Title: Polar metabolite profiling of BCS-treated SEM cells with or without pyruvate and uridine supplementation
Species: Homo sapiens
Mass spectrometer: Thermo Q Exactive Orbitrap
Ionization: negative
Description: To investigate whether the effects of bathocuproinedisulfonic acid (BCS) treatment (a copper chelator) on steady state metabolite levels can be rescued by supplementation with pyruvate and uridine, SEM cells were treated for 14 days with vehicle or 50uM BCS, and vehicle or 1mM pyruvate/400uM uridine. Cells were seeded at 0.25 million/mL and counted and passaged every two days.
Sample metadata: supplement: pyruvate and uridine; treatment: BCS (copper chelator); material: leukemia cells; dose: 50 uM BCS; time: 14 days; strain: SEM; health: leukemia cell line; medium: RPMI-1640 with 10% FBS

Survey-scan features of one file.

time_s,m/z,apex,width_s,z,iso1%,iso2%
430,364.991,1.3e8,9,1,17,8
430,128.035,2.5e7,10,1,6,-
430,165.996,2.6e6,10,1,7,5
431,321.001,3.2e6,9,1,14,8
431,172.025,1.4e6,9,-,-,-
433,274.000,6.5e6,6,1,13,8
433,230.010,1.9e6,7,1,14,9
433,99.009,1.6e6,6,-,-,-
433,123.999,1.6e6,10,-,-,-
434,122.085,1.6e6,10,-,-,-
435,191.020,3.3e7,12,1,7,1
435,129.019,2.0e7,13,1,5,1
435,391.033,1.4e7,9,1,14,3
435,383.047,9.1e6,7,1,13,3
435,333.019,7.2e6,9,1,14,-
435,390.036,3.4e6,9,-,-,-
437,289.029,3.0e6,9,1,14,5
437,181.992,2.1e6,28,-,-,-
438,394.965,1.7e8,3,1,17,9
438,257.981,3.7e7,3,1,15,13
438,306.985,1.8e7,3,1,13,9
438,275.014,2.8e6,3,1,6,-
438,362.993,2.6e6,3,1,18,-
438,586.993,1.9e6,3,1,23,-
438,260.992,1.9e6,3,-,-,-
438,229.987,1.7e6,3,-,-,-
438,242.028,1.7e6,6,1,13,4
438,409.043,1.4e6,9,1,16,-
438,350.976,1.3e6,3,1,17,-
441,114.056,5.4e6,15,1,5,-
444,167.005,2.9e6,44,1,7,-
446,394.966,2.6e7,3,1,17,10
446,261.062,4.1e6,15,1,12,2
446,257.981,3.5e6,2,1,14,14
446,306.985,2.5e6,3,1,14,7
447,94.981,2.6e6,13,-,-,-
447,105.019,2.2e6,13,1,3,-
449,257.981,2.6e6,3,1,13,-
452,394.965,7.2e7,4,1,16,8
452,257.981,1.3e7,3,1,12,12
452,364.991,6.3e6,3,1,14,9
452,306.985,6.3e6,4,1,13,8
452,190.094,2.7e6,12,-,-,-
452,152.989,2.2e6,6,-,-,-
452,138.986,1.6e6,6,-,-,-
452,180.067,1.6e6,12,-,-,-
452,169.992,1.5e6,6,-,-,-
462,394.965,1.9e7,3,1,16,8
462,257.981,2.6e6,3,1,13,16
462,306.985,1.8e6,3,1,12,10
472,91.022,2.5e6,51,-,-,-
473,394.965,1.3e7,3,-,-,-
473,219.175,1.7e6,56,-,-,-
473,257.981,1.5e6,3,-,-,-
476,130.015,3.0e6,24,1,4,-
480,363.038,3.2e6,14,1,13,-
480,381.049,1.8e6,14,1,13,-
481,94.981,2.9e6,33,-,-,-
482,111.009,1.6e6,50,-,-,-
484,135.030,3.3e6,17,-,-,-
487,335.043,2.5e7,6,1,11,2
487,334.047,6.1e6,6,-,-,-
487,99.009,2.4e6,15,-,-,-
488,335.024,1.5e6,5,-,-,-
488,355.052,5.2e6,14,-,-,-
490,163.025,6.9e7,12,1,6,1
490,103.004,1.6e7,12,1,3,1
490,89.024,1.7e6,24,-,-,-
491,337.059,4.5e6,9,1,11,-
491,307.048,2.4e7,7,1,10,1
491,165.040,2.1e7,10,1,6,1
491,306.052,5.7e6,7,-,-,-
491,309.064,5.2e6,6,1,10,-
493,135.030,8.3e7,9,1,4,1
493,96.970,4.0e6,14,-,-,-
493,117.019,1.4e6,7,-,-,-
494,327.057,4.2e6,9,1,11,-
494,279.053,2.6e7,7,1,9,2
494,278.057,6.7e6,7,-,-,-
496,245.043,5.0e6,9,1,8,2
496,173.009,8.7e6,26,1,6,-
496,208.986,5.8e6,24,-,-,-
496,320.998,4.6e6,10,1,8,8
496,111.009,2.3e6,45,1,7,-
497,316.991,1.9e6,10,-,-,-
497,226.996,4.0e7,13,1,7,33
497,142.999,1.1e7,13,1,5,8
497,99.009,4.8e6,18,1,5,-
497,96.970,4.4e6,4,-,-,-
497,115.004,3.6e6,4,-,-,-
497,210.983,1.8e6,24,1,9,-
499,98.967,1.8e6,24,-,-,-
500,87.009,4.0e6,10,-,-,-
500,226.012,2.1e6,26,1,10,-
500,105.019,1.3e6,29,-,-,-
502,145.014,3.0e8,9,1,6,1
502,190.036,8.0e6,13,1,6,1
502,180.991,2.9e6,9,1,5,39
502,214.996,2.5e6,9,1,5,40
502,174.041,2.5e6,20,1,7,-
502,161.009,1.9e6,10,-,-,-
502,71.014,1.8e6,7,-,-,-
503,291.036,3.1e6,7,1,12,-
503,337.041,2.4e6,9,1,14,4
504,391.033,2.8e6,9,-,-,-
505,96.970,4.4e6,8,-,-,-
514,89.024,2.0e6,33,-,-,-
515,394.966,2.1e7,3,1,18,10
515,306.986,2.0e6,3,1,13,8
515,257.982,1.9e6,3,1,14,17
517,91.022,2.2e6,20,-,-,-
521,195.051,2.8e6,11,1,6,-
524,339.074,5.4e6,9,1,11,3
524,365.054,2.6e6,13,1,13,-
524,338.078,1.4e6,9,-,-,-
524,165.041,2.6e7,12,1,6,1
524,94.981,3.5e6,36,-,-,-
526,168.012,6.3e6,12,1,7,5
526,255.992,1.4e6,9,1,10,4
527,130.051,2.3e6,12,1,6,-
532,383.047,1.9e6,8,-,-,-
532,101.024,1.9e6,56,1,4,-
532,88.040,1.7e6,6,-,-,-
533,119.035,1.4e6,9,-,-,-
535,367.052,9.3e6,10,1,13,3
535,375.038,5.0e6,4,1,14,3
535,189.004,2.0e6,18,-,-,-
535,393.048,1.8e6,5,1,15,4
535,374.041,1.4e6,10,-,-,-
538,177.029,2.1e7,4,-,-,-
538,174.966,2.5e6,4,-,-,-
539,175.016,1.6e7,13,-,-,-
539,300.039,7.1e6,12,1,9,5
539,175.013,7.1e6,12,-,-,-
539,174.017,6.2e6,31,-,-,-
541,359.043,3.0e7,34,1,14,-
541,124.007,1.8e7,9,-,-,-
541,358.047,8.4e6,33,-,-,-
541,406.009,3.0e6,16,-,-,-
542,175.017,2.3e7,12,-,-,-
542,175.010,3.5e6,9,-,-,-
542,71.014,2.9e6,7,-,-,-
542,353.062,2.4e6,25,-,-,-
542,86.000,2.2e6,12,-,-,-
544,174.963,1.0e7,6,-,-,-
544,85.029,2.1e6,34,-,-,-
545,115.004,8.4e7,26,1,4,1
545,87.009,1.8e7,12,1,4,-
545,375.003,2.2e6,28,1,14,-
547,175.025,3.3e9,26,1,7,-
547,394.965,1.3e7,4,1,14,-
547,178.032,3.1e6,28,-,-,-
548,351.057,8.8e7,25,-,-,-
551,175.017,2.3e7,18,-,-,-
551,127.004,7.7e6,28,-,-,-
551,131.035,1.5e6,29,-,-,-
553,352.060,1.2e7,25,-,-,-
553,113.024,6.0e6,26,-,-,-
553,112.988,2.2e6,31,-,-,-
554,175.037,6.1e6,21,-,-,-
554,175.042,2.3e6,13,-,-,-
554,86.001,2.0e6,12,-,-,-
554,145.062,2.0e6,12,-,-,-
556,373.039,5.7e6,29,-,-,-
556,175.050,2.0e6,12,-,-,-
556,838.140,1.4e6,9,-,-,-
557,174.963,8.8e6,10,-,-,-
557,175.040,2.9e6,24,-,-,-
558,394.965,1.6e7,4,1,17,9
558,306.985,1.4e6,4,1,14,-
558,331.072,4.1e6,48,-,-,-
558,253.002,1.4e6,12,-,-,-
558,83.014,1.3e6,38,-,-,-
560,111.009,3.4e6,31,-,-,-
561,175.018,1.6e7,7,-,-,-
564,135.030,5.2e6,35,-,-,-
566,406.009,4.2e6,6,1,15,4
566,229.977,2.5e6,6,-,-,-
566,182.009,1.5e6,7,-,-,-
569,367.052,1.1e7,19,-,-,-
569,375.038,4.7e6,16,1,12,4
569,385.063,4.0e6,22,-,-,-
569,393.048,2.6e6,15,1,13,3
569,391.033,1.8e6,18,1,13,-
570,94.981,2.8e6,10,-,-,-
572,91.022,2.7e6,15,-,-,-
573,147.030,6.6e6,13,-,-,-
573,368.056,1.4e6,22,-,-,-
576,146.046,4.4e7,10,1,6,1
576,128.035,5.9e6,10,1,4,-
578,394.965,1.4e7,3,1,15,8
578,277.943,2.3e6,10,1,8,10
578,152.060,1.6e6,10,-,-,-
578,214.049,1.4e6,10,1,7,-
584,174.041,1.1e7,10,1,7,1
587,96.970,3.3e6,13,-,-,-
587,182.059,2.9e6,12,1,6,-
587,132.030,1.9e6,10,1,5,-
587,244.059,1.8e6,13,1,5,2
590,394.965,6.8e6,4,1,14,7
